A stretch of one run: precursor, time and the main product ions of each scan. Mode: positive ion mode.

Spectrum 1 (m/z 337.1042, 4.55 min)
<m_z>89.0596 124.0154 151.0755 162.0039 262.2043 303.1548 308.1685 335.1751 335.2222 337.1012</m_z>
<i>7 7 6 6 7 6 9 15 100 48</i>

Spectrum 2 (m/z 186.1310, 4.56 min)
<m_z>75.0256 93.0355 127.0961 139.9837 145.1036 163.1156 164.1145 181.1263 182.1291 186.1309</m_z>
<i>16 13 15 13 30 90 22 100 22 87</i>

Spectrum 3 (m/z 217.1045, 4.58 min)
<m_z>95.0498 113.0980 150.9719 157.0061 165.0650 177.1066 194.1014 204.0957 213.9763 217.1066</m_z>
<i>11 11 12 11 11 13 10 12 13 100</i>

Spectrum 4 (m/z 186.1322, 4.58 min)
<m_z>127.0956 128.9571 145.1051 151.0659 163.1162 181.0818 181.1265 181.9508 182.1292 186.1299</m_z>
<i>13 13 31 12 100 14 68 15 26 94</i>

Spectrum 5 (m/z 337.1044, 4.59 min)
<m_z>100.0501 124.9892 141.0102 163.1288 180.0809 331.2093 335.0795 335.1712 335.2198 337.1045</m_z>
<i>12 12 13 13 12 12 14 15 96 100</i>

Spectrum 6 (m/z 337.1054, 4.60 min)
<m_z>125.0232 184.0918 299.1695 312.9460 319.2805 322.9785 331.2122 332.2245 335.2216 337.1070</m_z>
<i>12 7 7 7 10 8 15 7 49 100</i>

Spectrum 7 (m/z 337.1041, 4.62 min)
<m_z>103.0154 149.0549 184.0555 263.1628 289.0243 302.0506 322.0916 335.1591 335.2205 337.1025</m_z>
<i>11 14 11 11 11 12 12 19 96 100</i>

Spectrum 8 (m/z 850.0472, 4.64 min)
<m_z>107.0489 120.0784 173.0676 175.9860 282.2742 323.1491 675.9861 807.9996 809.0029 850.0443</m_z>
<i>5 5 7 6 5 5 9 100 16 27</i>

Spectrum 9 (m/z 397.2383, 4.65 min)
<m_z>127.0726 153.0472 209.0160 221.1024 249.1694 250.9414 300.0895 357.1473 395.2215 397.2393</m_z>
<i>6 6 9 7 8 6 6 7 86 100</i>

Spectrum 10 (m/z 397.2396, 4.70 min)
<m_z>119.0915 126.9986 219.0174 219.0848 331.2131 345.3632 374.9837 379.3325 395.2249 397.2365</m_z>
<i>7 7 6 6 6 7 7 11 61 100</i>

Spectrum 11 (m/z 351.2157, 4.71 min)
<m_z>165.0078 167.0704 193.0758 203.0093 281.0329 321.0377 333.2022 340.0374 349.1971 351.2139</m_z>
<i>9 7 10 7 7 8 8 7 100 62</i>

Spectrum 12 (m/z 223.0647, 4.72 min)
<m_z>124.0283 134.8652 141.9594 159.9672 166.0239 172.9540 179.0345 185.0109 221.1499 223.0644</m_z>
<i>16 17 16 15 18 18 14 18 14 100</i>

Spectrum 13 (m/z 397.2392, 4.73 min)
<m_z>141.0722 217.1215 231.0412 257.0017 292.3175 330.9549 380.1819 395.0446 395.2275 397.2374</m_z>
<i>12 13 12 12 15 12 14 12 91 100</i>

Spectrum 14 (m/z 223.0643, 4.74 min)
<m_z>100.9901 154.0069 154.0497 159.9713 167.0618 168.1088 182.9934 204.1214 209.0124 223.0630</m_z>
<i>18 18 17 36 23 20 19 22 36 100</i>

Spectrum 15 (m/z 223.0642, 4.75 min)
<m_z>135.0512 163.0217 167.0190 168.0668 177.0031 197.1248 199.0031 202.0899 209.0121 223.0633</m_z>
<i>11 9 10 11 9 12 17 14 11 100</i>

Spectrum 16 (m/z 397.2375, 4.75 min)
<m_z>151.0729 253.0781 266.9621 325.1386 341.6726 343.1530 379.1975 379.2319 395.2228 397.2389</m_z>
<i>10 8 9 10 8 9 11 10 61 100</i>

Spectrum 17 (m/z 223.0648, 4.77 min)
<m_z>97.9709 135.1155 136.9306 141.0930 145.1015 159.9680 178.1295 188.1171 200.9462 223.0627</m_z>
<i>8 11 8 10 8 8 13 9 11 100</i>

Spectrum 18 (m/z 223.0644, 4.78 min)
<m_z>127.0541 133.1104 159.9702 160.0461 165.9857 193.0990 198.0110 208.0271 209.0148 223.0652</m_z>
<i>13 14 27 11 12 15 15 12 16 100</i>

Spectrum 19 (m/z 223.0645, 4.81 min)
<m_z>143.1073 168.9944 183.9753 188.1273 199.0626 207.1531 209.0143 209.1035 215.0189 223.0636</m_z>
<i>16 16 17 21 15 25 41 14 14 100</i>

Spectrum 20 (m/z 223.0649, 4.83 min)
<m_z>134.0408 143.0873 159.9734 165.0958 168.9833 191.0027 197.9937 205.1453 209.0097 223.0637</m_z>
<i>27 23 22 36 43 23 23 32 25 100</i>

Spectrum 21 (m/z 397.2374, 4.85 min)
<m_z>86.0696 102.9679 121.1033 192.0636 228.9094 237.0972 255.0373 331.0192 395.2268 397.2396</m_z>
<i>10 11 10 9 9 9 9 10 100 72</i>

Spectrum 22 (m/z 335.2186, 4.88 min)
<m_z>109.1100 149.0605 150.0595 190.0162 200.1687 205.0041 310.1163 331.2067 333.2042 335.2219</m_z>
<i>10 8 19 11 9 8 8 10 58 100</i>

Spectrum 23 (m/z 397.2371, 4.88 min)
<m_z>83.0859 239.0494 260.1721 262.9545 279.1143 364.0484 379.2301 387.2494 395.2212 397.2398</m_z>
<i>8 8 7 7 7 9 9 7 44 100</i>

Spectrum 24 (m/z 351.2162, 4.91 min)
<m_z>113.0618 121.0628 151.0905 197.1088 217.0673 224.7707 245.0699 255.0886 275.0288 349.1919</m_z>
<i>36 40 32 33 32 39 31 34 38 100</i>

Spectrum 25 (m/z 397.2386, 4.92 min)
<m_z>251.1280 260.1747 325.9885 353.0601 357.6794 365.2576 377.1989 384.1728 395.2209 397.2407</m_z>
<i>6 6 6 7 6 6 9 6 79 100</i>

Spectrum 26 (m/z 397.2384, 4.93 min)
<m_z>81.0715 141.1621 167.1056 214.1623 215.0559 250.9907 315.0626 379.2513 395.2203 397.2374</m_z>
<i>6 5 5 5 5 6 9 7 72 100</i>

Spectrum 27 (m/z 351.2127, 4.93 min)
<m_z>95.0073 137.0587 193.1208 249.1452 284.2398 299.0194 305.1709 333.2918 349.2026 351.2173</m_z>
<i>16 19 22 25 23 20 20 17 100 92</i>

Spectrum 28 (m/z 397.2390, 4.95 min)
<m_z>113.0025 130.9338 275.0666 281.1237 306.0622 328.1505 379.2330 379.3101 395.2227 397.2387</m_z>
<i>7 7 7 7 9 7 8 12 100 61</i>

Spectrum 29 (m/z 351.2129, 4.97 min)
<m_z>111.0117 163.1127 196.0786 207.0999 221.1158 249.1481 279.1593 325.9314 349.2047 351.2169</m_z>
<i>15 25 18 25 25 27 18 14 23 100</i>

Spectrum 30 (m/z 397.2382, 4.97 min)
<m_z>145.0661 157.0632 205.0442 231.9709 269.0609 377.2342 394.2181 395.1761 395.2207 397.2380</m_z>
<i>6 6 6 7 6 7 6 19 90 100</i>

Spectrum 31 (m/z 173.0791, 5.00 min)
<m_z>87.0428 122.0230 130.0622 131.0472 150.0131 152.9789 163.0233 165.0052 171.0681 173.0799</m_z>
<i>6 8 11 5 39 5 8 6 6 100</i>

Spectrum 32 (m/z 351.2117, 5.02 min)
<m_z>83.0104 123.0404 167.0324 205.1221 291.1641 296.9880 314.3051 339.2135 349.1932 351.2114</m_z>
<i>12 12 13 12 11 13 15 13 91 100</i>

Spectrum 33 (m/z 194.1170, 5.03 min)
<m_z>107.0876 109.0627 120.0484 135.0435 141.0257 149.0134 159.9694 171.9904 173.1013 194.1158</m_z>
<i>9 8 9 39 13 8 12 9 9 100</i>

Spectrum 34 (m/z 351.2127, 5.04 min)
<m_z>99.0787 130.0560 150.0603 151.0992 235.1599 243.0275 273.1066 341.2732 349.2023 351.2117</m_z>
<i>10 9 12 10 9 13 17 11 100 80</i>

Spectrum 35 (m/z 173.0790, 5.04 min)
<m_z>99.0428 131.9314 131.9627 143.9972 144.0644 149.9360 150.0144 151.0874 167.9707 173.0780</m_z>
<i>5 9 7 5 6 9 23 6 5 100</i>

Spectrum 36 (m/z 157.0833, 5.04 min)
<m_z>83.0540 84.0910 93.0657 96.9715 115.0229 124.9933 141.1246 151.9676 157.0813</m_z>
<i>13 13 16 11 19 14 12 12 100</i>

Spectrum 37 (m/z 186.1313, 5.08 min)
<m_z>75.0259 83.0750 93.0361 123.1161 163.0802 163.1153 164.0587 168.0834 181.1279 186.1324</m_z>
<i>12 14 14 17 12 100 30 23 39 98</i>

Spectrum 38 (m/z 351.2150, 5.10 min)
<m_z>115.0763 149.0897 151.0940 157.1203 249.1479 291.1612 317.1621 349.1990 349.2719 351.2146</m_z>
<i>16 16 15 29 21 17 20 61 22 100</i>

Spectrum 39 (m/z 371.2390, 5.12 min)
<m_z>95.0491 165.0866 315.1553 319.2058 333.0995 337.2157 355.2311 369.1861 369.2267 371.2405</m_z>
<i>11 10 10 9 13 14 8 10 24 100</i>

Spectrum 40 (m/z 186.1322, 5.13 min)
<m_z>93.0372 125.9886 127.0886 129.0674 135.0544 163.1156 176.0288 181.0112 181.1256 186.1289</m_z>
<i>22 15 17 15 21 100 25 16 44 23</i>

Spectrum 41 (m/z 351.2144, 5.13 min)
<m_z>99.0798 173.0503 250.1731 251.1668 263.1659 279.1581 298.1935 349.2011 349.2499 351.2133</m_z>
<i>32 15 16 26 23 20 15 33 16 100</i>

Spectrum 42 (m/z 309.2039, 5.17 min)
<m_z>83.0821 113.0948 183.1151 250.0221 265.1529 269.0085 281.1112 298.1973 307.1907 309.2043</m_z>
<i>14 12 14 13 14 14 17 13 18 100</i>

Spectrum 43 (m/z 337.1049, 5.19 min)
<m_z>81.0331 149.0625 175.1204 221.1396 235.1257 289.2436 314.0269 317.2180 335.2205 337.1053</m_z>
<i>11 11 12 10 10 13 13 10 100 89</i>

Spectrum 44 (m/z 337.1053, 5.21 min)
<m_z>112.0499 138.0581 171.0456 175.0374 259.1279 265.1380 279.0965 335.1208 335.2213 337.1003</m_z>
<i>9 7 8 11 8 8 7 13 100 74</i>

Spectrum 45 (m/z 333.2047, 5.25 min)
<m_z>149.0603 149.0954 150.0591 151.0965 279.0351 283.1584 285.1188 297.2484 313.0803 333.2040</m_z>
<i>26 8 9 10 4 4 4 5 5 100</i>

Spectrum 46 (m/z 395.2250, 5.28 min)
<m_z>94.0454 179.0287 183.0847 203.0724 254.0168 293.1354 298.9808 366.9437 379.2238 395.2240</m_z>
<i>5 5 5 5 5 6 5 5 5 100</i>

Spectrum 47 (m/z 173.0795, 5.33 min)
<m_z>113.0353 116.0540 121.0411 130.0607 131.9685 149.0628 149.9399 150.0144 169.9458 173.0778</m_z>
<i>19 13 12 14 10 13 10 59 12 100</i>

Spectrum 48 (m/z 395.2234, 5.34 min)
<m_z>84.0501 137.1399 155.0727 177.9735 181.1624 261.0572 309.1898 349.1975 379.2360 395.2236</m_z>
<i>5 5 6 4 6 4 7 4 8 100</i>

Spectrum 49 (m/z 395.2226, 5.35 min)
<m_z>152.0206 177.8923 205.0715 225.1410 258.9930 359.1492 367.1776 379.3135 393.2143 395.2218</m_z>
<i>6 5 5 5 6 5 5 9 6 100</i>

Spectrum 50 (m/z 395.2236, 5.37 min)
<m_z>254.8708 259.1313 323.1906 338.1684 347.1858 359.2555 374.1407 377.2086 379.3237 395.2255</m_z>
<i>4 6 4 6 5 5 5 7 5 100</i>

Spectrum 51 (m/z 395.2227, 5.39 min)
<m_z>124.0695 150.9987 166.9991 238.9745 268.2110 304.7279 321.0952 379.3150 393.1677 395.2241</m_z>
<i>5 5 6 6 8 6 5 24 8 100</i>

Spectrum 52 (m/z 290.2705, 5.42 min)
<m_z>101.0575 115.9513 201.0438 203.9191 235.1700 242.2466 243.2514 254.2392 273.1888 290.2672</m_z>
<i>7 7 15 8 12 29 14 8 11 100</i>

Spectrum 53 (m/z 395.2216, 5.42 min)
<m_z>94.9957 149.1070 176.0993 251.1678 253.1121 292.9360 338.0297 379.3105 381.2362 395.2235</m_z>
<i>5 6 5 6 5 5 7 5 5 100</i>

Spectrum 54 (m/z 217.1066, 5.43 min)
<m_z>84.9626 100.9900 130.9360 132.0894 144.0616 168.9991 174.0685 177.0086 215.0920 217.1041</m_z>
<i>11 9 9 9 12 11 9 11 11 100</i>

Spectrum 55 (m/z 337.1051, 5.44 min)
<m_z>151.1028 159.0964 171.0219 180.0685 201.1685 223.0862 300.0728 321.2110 335.2185 337.1047</m_z>
<i>11 10 9 9 11 16 9 12 100 92</i>

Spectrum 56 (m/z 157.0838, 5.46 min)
<m_z>115.9569 125.0021 126.0429 133.9780 139.1121 153.9697 157.0837</m_z>
<i>5 7 7 6 5 6 100</i>

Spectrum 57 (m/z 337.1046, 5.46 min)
<m_z>123.0815 155.9459 164.0756 197.0512 219.0140 281.2390 295.1388 335.1758 335.2217 337.1072</m_z>
<i>15 9 9 9 9 9 9 9 97 100</i>

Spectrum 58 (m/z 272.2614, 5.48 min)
<m_z>95.0871 96.0848 139.0423 162.0283 163.0427 252.1777 254.2526 255.2308 255.2527 272.2586</m_z>
<i>16 13 15 16 14 13 100 16 20 88</i>

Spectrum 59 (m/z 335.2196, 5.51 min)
<m_z>107.0682 112.1229 249.1752 265.0887 316.1078 317.2179 324.0761 333.1684 333.2065 335.2180</m_z>
<i>16 10 10 13 12 14 11 13 60 100</i>

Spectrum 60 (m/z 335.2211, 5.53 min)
<m_z>85.0999 125.0630 161.0783 190.9666 217.1260 253.1124 317.3087 333.1707 333.2073 335.2163</m_z>
<i>7 8 7 7 7 11 12 34 31 100</i>

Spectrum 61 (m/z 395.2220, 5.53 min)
<m_z>95.0894 125.1000 151.1184 260.9808 283.1387 309.0141 321.1580 379.3141 393.2967 395.2211</m_z>
<i>14 20 14 14 16 16 14 21 18 100</i>

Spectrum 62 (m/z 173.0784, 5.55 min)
<m_z>104.0083 122.0182 131.9333 132.0023 143.9260 149.9380 155.1078 158.9968 173.0770</m_z>
<i>7 7 6 6 12 19 6 5 100</i>

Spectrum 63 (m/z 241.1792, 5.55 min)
<m_z>127.1451 132.9815 135.1188 166.1355 177.1615 200.1047 212.9229 223.1266 224.1822 241.1830</m_z>
<i>14 12 11 11 19 16 15 12 13 100</i>

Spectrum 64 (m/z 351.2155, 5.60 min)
<m_z>107.0684 111.0041 202.9754 209.1172 263.1613 277.1761 315.2577 349.0070 349.2024 351.2169</m_z>
<i>12 13 11 11 10 12 12 13 31 100</i>

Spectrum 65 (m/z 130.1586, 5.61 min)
<m_z>108.9610 113.0450 114.0505 119.0345 130.1596</m_z>
<i>5 9 9 10 100</i>

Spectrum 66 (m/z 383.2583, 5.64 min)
<m_z>143.0701 202.1300 237.0385 275.1536 313.1686 324.2840 325.1430 359.0194 381.2419 383.2585</m_z>
<i>10 11 13 11 11 12 10 11 66 100</i>

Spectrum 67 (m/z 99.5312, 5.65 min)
<m_z>82.0128 87.0044 88.0235 96.0108 96.8818 97.0300</m_z>
<i>12 69 100 67 20 57</i>

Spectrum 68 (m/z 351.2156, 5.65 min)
<m_z>167.0670 221.1226 263.1559 265.1429 285.9959 291.1954 333.1618 348.9908 349.2006 351.2129</m_z>
<i>12 18 32 21 16 25 17 18 18 100</i>

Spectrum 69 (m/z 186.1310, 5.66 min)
<m_z>102.9734 107.0510 143.9909 163.0839 163.1107 164.1192 180.0161 181.1250 184.1005 186.1278</m_z>
<i>22 21 28 41 78 37 20 98 22 100</i>

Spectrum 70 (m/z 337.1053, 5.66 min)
<m_z>95.0835 137.0586 192.1172 277.2133 287.1116 299.2416 303.1984 319.2823 335.2230 337.1072</m_z>
<i>14 13 11 21 16 11 13 18 100 100</i>

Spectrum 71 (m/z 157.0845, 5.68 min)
<m_z>116.9758 139.0752 157.0824</m_z>
<i>10 10 100</i>

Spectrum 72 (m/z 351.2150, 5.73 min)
<m_z>107.0713 151.0955 237.1096 263.1615 277.1383 279.1450 291.1836 349.1591 349.2019 351.2163</m_z>
<i>11 23 15 21 15 13 15 12 48 100</i>

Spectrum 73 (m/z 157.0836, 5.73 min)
<m_z>89.0595 116.9876 133.9654 139.1146 146.9743 155.0904 157.0833</m_z>
<i>5 9 5 8 12 6 100</i>

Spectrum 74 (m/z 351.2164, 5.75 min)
<m_z>125.0204 178.0994 207.0994 251.1236 277.1785 331.3007 333.2063 339.2231 349.1981 351.2130</m_z>
<i>16 15 12 23 12 14 14 11 20 100</i>

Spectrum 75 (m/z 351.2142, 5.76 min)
<m_z>125.0219 151.0720 206.1327 211.1033 251.1288 277.1751 291.1154 331.2979 349.1947 351.2151</m_z>
<i>14 14 14 14 15 15 14 18 33 100</i>

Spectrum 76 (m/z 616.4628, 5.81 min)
<m_z>117.0911 175.1332 207.0553 245.9317 291.2134 337.0996 349.2647 353.9492 599.4359 616.4623</m_z>
<i>19 24 8 9 9 8 9 9 27 100</i>

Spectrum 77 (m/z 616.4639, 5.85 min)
<m_z>117.0931 175.1318 233.1731 243.9375 291.2186 336.9529 407.2926 524.0434 599.4352 616.4647</m_z>
<i>10 11 10 6 5 5 4 5 29 100</i>

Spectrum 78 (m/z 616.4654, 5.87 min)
<m_z>117.0915 234.1685 244.9227 248.9172 268.9060 289.9254 290.9298 415.9699 599.4259 616.4593</m_z>
<i>17 13 16 15 13 13 15 13 16 100</i>

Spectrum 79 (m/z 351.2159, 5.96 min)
<m_z>129.0807 207.0954 223.0927 249.1101 249.1394 258.0161 315.0956 331.2989 349.1987 351.2149</m_z>
<i>13 17 13 23 11 12 11 13 30 100</i>

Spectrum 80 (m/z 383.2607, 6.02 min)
<m_z>81.0684 111.0055 249.0322 267.1288 285.1297 286.1271 307.0683 381.1942 381.2423 383.2622</m_z>
<i>7 8 10 7 7 10 7 8 62 100</i>

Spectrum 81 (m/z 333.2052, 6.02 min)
<m_z>135.0007 137.1389 149.0591 153.0931 205.0418 209.1513 273.1385 277.1733 331.1989 333.2025</m_z>
<i>9 9 40 11 10 10 12 11 12 100</i>

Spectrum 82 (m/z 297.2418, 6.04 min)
<m_z>95.0846 139.0777 141.1298 175.1524 247.0648 275.2558 279.1733 279.2332 295.1890 297.2375</m_z>
<i>15 11 11 10 11 16 11 38 17 100</i>

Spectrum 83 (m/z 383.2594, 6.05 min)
<m_z>125.0200 229.0606 238.1328 331.2296 368.2576 377.2767 381.1836 381.2459 381.3267 383.2596</m_z>
<i>6 6 6 6 9 6 6 93 6 100</i>

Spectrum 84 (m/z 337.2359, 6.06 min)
<m_z>146.9392 180.2107 202.1808 233.1632 247.1640 249.1868 301.6940 321.2731 324.2448 335.2232</m_z>
<i>23 20 20 24 24 31 23 22 26 100</i>

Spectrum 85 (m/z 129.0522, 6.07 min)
<m_z>102.0890 104.9700 117.0455 119.0524 121.1096 124.0484</m_z>
<i>51 74 77 64 100 36</i>

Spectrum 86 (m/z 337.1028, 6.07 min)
<m_z>80.0999 151.0714 166.0570 181.0860 183.1306 250.1866 265.1345 315.0328 335.2188 337.1019</m_z>
<i>14 9 9 10 10 10 14 10 72 100</i>

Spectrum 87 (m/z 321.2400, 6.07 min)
<m_z>107.0682 159.0274 168.0792 179.0698 200.0026 273.0476 275.0166 282.1241 319.2243 321.2388</m_z>
<i>7 10 10 14 8 9 8 10 65 100</i>

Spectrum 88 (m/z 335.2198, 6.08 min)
<m_z>88.0772 125.0179 221.0830 235.1713 245.1523 274.1441 281.0701 320.2636 333.2061 335.2200</m_z>
<i>14 21 12 16 14 19 14 13 42 100</i>

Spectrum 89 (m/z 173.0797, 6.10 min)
<m_z>79.0551 102.9717 131.9314 132.0017 148.9830 149.9350 150.0125 158.0665 171.0670 173.0794</m_z>
<i>6 10 5 12 11 8 48 9 5 100</i>

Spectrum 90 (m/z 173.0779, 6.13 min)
<m_z>88.0156 99.0626 131.9314 132.0037 147.0333 149.9350 150.0142 170.0204 171.1138 173.0785</m_z>
<i>13 12 9 11 11 21 70 10 10 100</i>

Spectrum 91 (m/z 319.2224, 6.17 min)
<m_z>99.0791 118.0722 133.1032 158.1168 181.0840 191.0943 191.9707 240.0287 277.1717 319.2239</m_z>
<i>8 8 9 9 8 8 10 9 11 100</i>

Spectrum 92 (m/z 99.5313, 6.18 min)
<m_z>77.0153 87.0040 90.9470 96.0089 96.1315 97.0273</m_z>
<i>26 45 48 100 24 77</i>

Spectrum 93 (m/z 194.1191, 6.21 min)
<m_z>74.9284 89.0580 121.0946 123.0203 135.0456 154.9433 170.9427 170.9608 177.1614 194.1157</m_z>
<i>11 9 13 11 31 11 8 11 10 100</i>

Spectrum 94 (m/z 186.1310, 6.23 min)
<m_z>84.9581 115.0468 121.0639 125.1286 135.0865 145.1038 163.1146 179.9769 181.0129 181.1343</m_z>
<i>31 13 12 13 13 15 100 12 12 19</i>

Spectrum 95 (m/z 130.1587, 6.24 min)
<m_z>84.0757 86.0900 87.0482 111.0194 112.0775 130.1589</m_z>
<i>7 10 9 13 7 100</i>

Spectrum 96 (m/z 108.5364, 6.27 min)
<m_z>81.0709 86.0073 87.0024 96.0099</m_z>
<i>16 29 50 100</i>

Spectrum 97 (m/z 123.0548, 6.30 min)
<m_z>79.0170 88.0221 99.0011 100.0325 113.9556 123.0551</m_z>
<i>2 5 1 3 1 100</i>

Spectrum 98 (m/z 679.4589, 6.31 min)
<m_z>205.0404 273.1697 321.2311 351.2116 369.2411 381.2461 413.0026 597.9539 676.5192 679.4599</m_z>
<i>3 2 2 3 2 4 3 4 4 100</i>

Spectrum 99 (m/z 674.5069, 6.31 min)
<m_z>99.0823 117.0892 175.1278 319.0696 351.2151 478.5651 626.0060 657.4904 658.4733 674.5055</m_z>
<i>6 26 7 5 5 7 5 15 8 100</i>

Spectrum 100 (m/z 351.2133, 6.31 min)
<m_z>94.0397 95.0482 123.1165 135.0451 193.0828 209.0777 235.0894 331.3007 349.2001 351.2178</m_z>
<i>8 9 8 7 10 35 16 8 53 100</i>

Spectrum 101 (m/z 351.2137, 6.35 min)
<m_z>79.0578 139.0389 179.0669 209.0749 251.2304 277.1776 309.8290 349.1956 349.2657 351.2130</m_z>
<i>12 13 13 23 12 13 12 22 12 100</i>

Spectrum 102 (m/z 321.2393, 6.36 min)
<m_z>97.0989 166.9507 173.0071 213.9796 217.0809 241.7726 276.0749 319.2259 319.2945 321.2405</m_z>
<i>8 8 6 7 6 6 6 49 7 100</i>

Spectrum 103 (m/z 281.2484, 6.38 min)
<m_z>107.0857 108.0888 167.0308 173.0646 197.1775 217.0819 247.2331 263.2331 265.1875 281.2454</m_z>
<i>16 11 11 12 12 11 11 12 15 100</i>

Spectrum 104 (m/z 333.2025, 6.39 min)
<m_z>97.0335 107.0822 147.1147 149.0602 150.0628 201.1180 273.2328 315.1250 331.2107 333.2051</m_z>
<i>5 6 5 28 5 5 5 7 5 100</i>

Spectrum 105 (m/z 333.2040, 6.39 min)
<m_z>149.0593 171.1387 197.1998 279.2352 281.2479 296.2316 299.2593 317.3038 331.2121 333.2044</m_z>
<i>25 4 3 4 4 3 3 3 6 100</i>

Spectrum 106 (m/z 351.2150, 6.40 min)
<m_z>207.0990 223.0981 235.0964 251.1502 272.2316 303.7207 331.3036 333.3028 349.1938 351.2123</m_z>
<i>19 23 20 21 16 17 30 16 23 100</i>

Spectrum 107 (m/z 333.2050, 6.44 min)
<m_z>103.9915 109.0999 127.0819 149.0595 151.0751 151.1503 167.0807 209.0354 279.2385 333.2054</m_z>
<i>9 12 9 35 11 15 9 10 11 100</i>

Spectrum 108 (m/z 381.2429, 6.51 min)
<m_z>133.9712 193.0260 308.1545 326.2417 327.1778 344.2359 347.7351 378.1138 379.2255 381.2447</m_z>
<i>5 6 5 7 7 15 7 5 14 100</i>

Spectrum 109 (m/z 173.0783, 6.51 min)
<m_z>116.9735 131.0904 139.0776 149.9442 150.0165 151.0141 155.0895 167.9474 168.0354 173.0794</m_z>
<i>8 10 8 11 39 9 8 9 9 100</i>

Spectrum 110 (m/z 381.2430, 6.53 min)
<m_z>96.0161 99.0409 126.0798 130.9332 273.1691 280.9878 323.8602 356.0160 362.3413 381.2418</m_z>
<i>4 7 4 5 5 4 4 4 4 100</i>

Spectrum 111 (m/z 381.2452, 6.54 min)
<m_z>211.1062 225.1132 270.0706 287.1670 297.1151 321.3545 322.2178 359.1278 379.2198 381.2456</m_z>
<i>5 5 7 5 5 5 6 6 7 100</i>

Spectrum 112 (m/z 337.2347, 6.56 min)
<m_z>105.8826 137.0573 161.0712 221.1184 235.1665 269.1332 277.1841 293.2005 335.2217 337.2314</m_z>
<i>14 20 12 18 14 21 14 12 82 100</i>

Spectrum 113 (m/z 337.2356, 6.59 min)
<m_z>177.0924 194.0961 207.0544 235.1703 277.1794 293.0108 331.1706 335.1681 335.2160 337.2400</m_z>
<i>20 12 13 14 21 16 12 22 78 100</i>

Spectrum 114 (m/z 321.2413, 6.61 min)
<m_z>118.0028 127.0772 189.9279 196.1169 235.1587 279.7109 299.2643 307.0294 319.2243 321.2412</m_z>
<i>4 4 3 4 6 4 4 4 28 100</i>

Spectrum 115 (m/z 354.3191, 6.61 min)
<m_z>75.0250 149.0980 171.0152 223.1299 247.2064 331.3074 332.3066 333.1583 333.3066 354.3183</m_z>
<i>15 12 12 11 11 51 18 18 11 100</i>

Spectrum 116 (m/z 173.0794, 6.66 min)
<m_z>131.9699 132.0069 132.9806 135.0473 149.0253 150.0066 158.0845 162.0171 170.0909 173.0804</m_z>
<i>10 9 9 8 9 20 11 11 11 100</i>

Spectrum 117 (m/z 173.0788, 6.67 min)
<m_z>122.0269 128.1147 130.9818 132.0035 137.0974 144.8405 150.0094 151.0667 160.0972 173.0775</m_z>
<i>6 7 6 7 6 7 21 9 7 100</i>

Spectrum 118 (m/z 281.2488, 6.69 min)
<m_z>81.0716 97.0999 123.1200 127.1109 129.1306 149.0242 151.1448 223.2071 239.2382 281.2452</m_z>
<i>50 24 25 17 17 29 18 17 17 100</i>

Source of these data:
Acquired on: maXis
Run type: blank
Project: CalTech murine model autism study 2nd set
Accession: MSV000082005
